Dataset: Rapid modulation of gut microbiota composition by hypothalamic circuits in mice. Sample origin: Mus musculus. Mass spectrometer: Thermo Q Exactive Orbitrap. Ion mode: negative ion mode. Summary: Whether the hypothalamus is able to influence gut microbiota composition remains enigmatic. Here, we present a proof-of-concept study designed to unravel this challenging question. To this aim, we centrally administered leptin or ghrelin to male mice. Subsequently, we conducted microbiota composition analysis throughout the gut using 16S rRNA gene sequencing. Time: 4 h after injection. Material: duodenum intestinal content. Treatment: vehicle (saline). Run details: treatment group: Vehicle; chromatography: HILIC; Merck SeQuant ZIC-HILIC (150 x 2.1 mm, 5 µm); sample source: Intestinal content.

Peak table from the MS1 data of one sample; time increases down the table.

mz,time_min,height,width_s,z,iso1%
138.0320,4.70,8.4e4,62,-,-
249.0613,4.70,8.2e4,20,-,-
385.1141,4.70,7.4e4,16,-,-
204.0885,4.70,7.1e4,13,-,-
247.0395,4.70,5.9e4,32,-,-
268.0307,4.70,5.6e4,36,-,-
162.8950,4.70,5.6e4,39,-,-
479.2286,4.70,5.1e4,13,-,-
85.0047,4.70,5.0e4,59,-,-
139.0159,4.70,4.2e4,23,-,-
305.0336,4.70,4.1e4,13,-,-
160.8980,4.70,3.9e4,49,-,-
188.9504,4.70,3.4e4,23,-,-
175.0032,4.70,3.0e4,26,-,-
666.1637,4.70,2.7e4,26,-,-
182.9817,4.76,3.8e5,65,-,-
169.0516,4.76,3.6e5,45,1,10
163.0622,4.76,1.6e5,23,-,-
347.1349,4.76,1.1e5,19,-,-
197.0436,4.76,1.0e5,13,-,-
118.9053,4.76,8.6e4,62,-,-
430.2079,4.76,8.2e4,16,-,-
138.0571,4.76,7.5e4,26,-,-
126.0209,4.76,7.5e4,52,-,-
350.1281,4.76,6.8e4,32,-,-
135.0453,4.76,5.1e4,19,-,-
267.0830,4.76,4.9e4,13,-,-
122.0260,4.76,4.6e4,65,-,-
140.9874,4.76,4.4e4,52,-,-
158.0106,4.76,4.0e4,36,-,-
243.0093,4.76,3.9e4,36,-,-
157.0152,4.76,3.6e4,26,-,-
499.2727,4.76,3.5e4,23,-,-
132.8690,4.81,9.5e5,13,-,-
291.0831,4.81,6.8e5,16,1,16
250.0680,4.81,5.9e5,16,-,-
507.2228,4.81,4.7e5,23,1,30
281.0543,4.81,3.4e5,16,-,-
570.3110,4.81,2.9e5,29,1,31
245.0778,4.81,2.6e5,16,-,-
237.0255,4.81,2.1e5,49,-,-
308.0731,4.81,2.1e5,13,-,-
223.0497,4.81,1.9e5,16,-,-
205.0721,4.81,1.1e5,23,-,-
283.0515,4.81,1.1e5,13,-,-
210.0414,4.81,1.0e5,20,-,-
166.0155,4.81,9.5e4,55,-,-
483.2234,4.81,8.9e4,16,-,-
702.3660,4.81,8.7e4,13,-,-
100.0048,4.81,8.2e4,39,-,-
225.0463,4.81,8.1e4,13,-,-
171.0422,4.81,7.5e4,13,-,-
403.1977,4.81,6.4e4,42,-,-
72.9932,4.81,6.0e4,55,-,-
121.0308,4.81,5.6e4,59,-,-
674.3210,4.81,5.6e4,13,-,-
90.9937,4.81,5.4e4,118,-,-
145.0630,4.81,4.3e4,75,-,-
152.9970,4.81,4.0e4,26,-,-
166.0518,4.81,3.8e4,36,-,-
136.9925,4.81,3.3e4,20,-,-
203.0565,4.81,3.3e4,26,-,-
174.0782,4.81,3.3e4,39,-,-
178.0270,4.81,2.9e4,58,-,-
107.9950,4.81,2.5e4,23,-,-
66.0097,4.87,4.4e5,33,-,-
157.0283,4.87,4.2e5,13,-,-
332.1463,4.87,3.6e5,20,-,-
211.0289,4.87,3.0e5,45,-,-
167.0570,4.87,2.5e5,13,-,-
189.0413,4.87,2.1e5,20,-,-
96.0099,4.87,1.9e5,49,-,-
368.1232,4.87,1.7e5,16,-,-
133.0518,4.87,1.6e5,45,-,-
130.9312,4.87,1.6e5,45,-,-
159.0254,4.87,1.4e5,13,-,-
155.8753,4.87,1.4e5,23,-,-
188.0571,4.87,9.3e4,42,-,-
82.9465,4.87,8.6e4,52,-,-
160.0625,4.87,8.1e4,36,-,-
236.0603,4.87,7.8e4,13,-,-
156.0063,4.87,7.0e4,39,-,-
138.9718,4.87,6.6e4,26,-,-
157.8730,4.87,6.4e4,16,-,-
69.0094,4.87,6.2e4,39,-,-
88.0045,4.87,5.9e4,49,-,-
91.0154,4.87,5.7e4,108,-,-
90.9951,4.87,4.9e4,91,-,-
191.0572,4.87,4.7e4,49,-,-
535.2531,4.87,4.6e4,13,-,-
137.0005,4.87,4.4e4,68,-,-
125.0732,4.87,4.0e4,13,-,-
182.9716,4.87,3.9e4,23,-,-
136.0164,4.87,3.9e4,121,-,-
187.9424,4.87,3.4e4,29,-,-
404.1925,4.92,7.1e5,16,1,22
134.8664,4.92,5.8e5,26,-,-
245.1142,4.92,5.6e5,16,-,-
207.0516,4.92,4.6e5,26,-,-
133.0155,4.92,3.0e5,39,-,-
